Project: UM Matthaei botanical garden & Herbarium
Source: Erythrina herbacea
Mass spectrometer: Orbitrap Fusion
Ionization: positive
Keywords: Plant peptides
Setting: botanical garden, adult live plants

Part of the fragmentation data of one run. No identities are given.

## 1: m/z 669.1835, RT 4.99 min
**ABUNDANT (>20%)** 551.2179	587.2175	605.2280	619.2440	637.2543
**LESS ABUNDANT (5-20%)** 550.2098	559.2230	569.2071	601.2341	603.1448
**LOW ABUNDANCE (<5%)** 267.0859	533.2080	541.2125	579.2226	633.1608

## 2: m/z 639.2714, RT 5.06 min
**ABUNDANT (>20%)** 263.0941	294.1125	312.1230	639.2700
**LOW ABUNDANCE (<5%)** 589.2357	621.2621

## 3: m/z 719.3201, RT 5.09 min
**ABUNDANT (>20%)** 719.3181
**LESS ABUNDANT (5-20%)** 637.2568	655.2711	669.2827	687.2910
**LOW ABUNDANCE (<5%)** 63.9336	115.0845	154.1221	165.8890	206.0170	320.1298	372.6509	392.1724	533.1385	555.3757	601.2360	619.2435	651.2695	665.1879	668.1871	701.3069

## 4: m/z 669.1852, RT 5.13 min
**ABUNDANT (>20%)** 342.1335
**LESS ABUNDANT (5-20%)** 282.1124	293.1038	311.1158	324.1214	513.1187	531.1325	543.1282	561.1296	585.1412	597.1488	615.1507	619.2460	637.2523
**LOW ABUNDANCE (<5%)** 292.0978	296.1293	310.1070	326.1397	336.9962	337.0303	495.1068	507.1049	521.2079	525.1186	567.1331	579.1339	603.1509	633.1642

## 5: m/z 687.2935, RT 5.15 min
**ABUNDANT (>20%)** 637.2542	655.2650	687.2906
**LESS ABUNDANT (5-20%)** 559.2247	587.2176	605.2300	619.2426
**LOW ABUNDANCE (<5%)** 228.0634	277.1105	278.1174	290.1170	296.1285	298.1440	310.1067	331.1419	346.1663	349.1543	541.2145	550.2114	551.2195	569.2086	577.2336	579.2132	591.2484	601.2356	623.2405	655.3762	669.2769

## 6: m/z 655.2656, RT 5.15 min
**ABUNDANT (>20%)** 605.2282	655.2634
**LESS ABUNDANT (5-20%)** 296.1272	541.2112	559.2231	587.2164	623.2354	637.2513
**LOW ABUNDANCE (<5%)** 59.9278	68.0713	276.1013	278.1161	280.1338	292.0950	310.1059	569.2066	577.2304	609.2603	619.2527

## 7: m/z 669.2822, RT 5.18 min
**ABUNDANT (>20%)** 669.2813
**LESS ABUNDANT (5-20%)** 324.1229	330.1697	342.1324	521.2075	587.2162	605.2232	619.2449	637.2521
**LOW ABUNDANCE (<5%)** 120.0959	130.9326	147.1689	158.1600	181.0858	282.1485	296.1299	316.9211	326.1030	340.1199	400.7510	547.1913	550.2089	593.2643	601.2341

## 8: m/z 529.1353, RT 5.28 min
**ABUNDANT (>20%)** 409.0918	439.1023	463.1023	475.1023	493.1129
**LESS ABUNDANT (5-20%)** 295.0606	309.0397	379.0808	421.0916	433.0960	447.1057	511.1235
**LOW ABUNDANCE (<5%)** 121.0285	323.0544	349.0708	377.0651	381.0998	391.0798	393.0562	405.0560	407.0751	435.1080	465.1171	529.1342

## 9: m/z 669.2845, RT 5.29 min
**ABUNDANT (>20%)** 669.2802
**LESS ABUNDANT (5-20%)** 342.1314	587.2165	605.2283	619.2416	637.2516
**LOW ABUNDANCE (<5%)** 59.0631	310.1085	312.1230	340.1184	457.3580	601.2179	627.6492	651.2655

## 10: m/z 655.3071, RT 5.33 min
**ABUNDANT (>20%)** 278.1176	296.1281	328.1541	655.3012
**LESS ABUNDANT (5-20%)** 247.0992	251.1063	623.2596
**LOW ABUNDANCE (<5%)** 279.1013	573.2373

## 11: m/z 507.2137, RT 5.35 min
**ABUNDANT (>20%)** 489.2023
**LESS ABUNDANT (5-20%)** 266.1171	296.1283	298.1433	324.1220	327.1059	339.0508	507.2125
**LOW ABUNDANCE (<5%)** 120.0810	314.1371	369.0601	393.0593	444.1813	471.0931	475.1913

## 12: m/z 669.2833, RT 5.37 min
**ABUNDANT (>20%)** 521.2072	547.1864	601.2335	619.2438	669.2805
**LESS ABUNDANT (5-20%)** 278.1172	323.1147	324.1235	340.1176	342.1332	516.1687	539.2177	637.2538
**LOW ABUNDANCE (<5%)** 105.0337	296.1275	308.0914	322.1087	514.1489	532.1631	565.1974	587.2211	651.2679
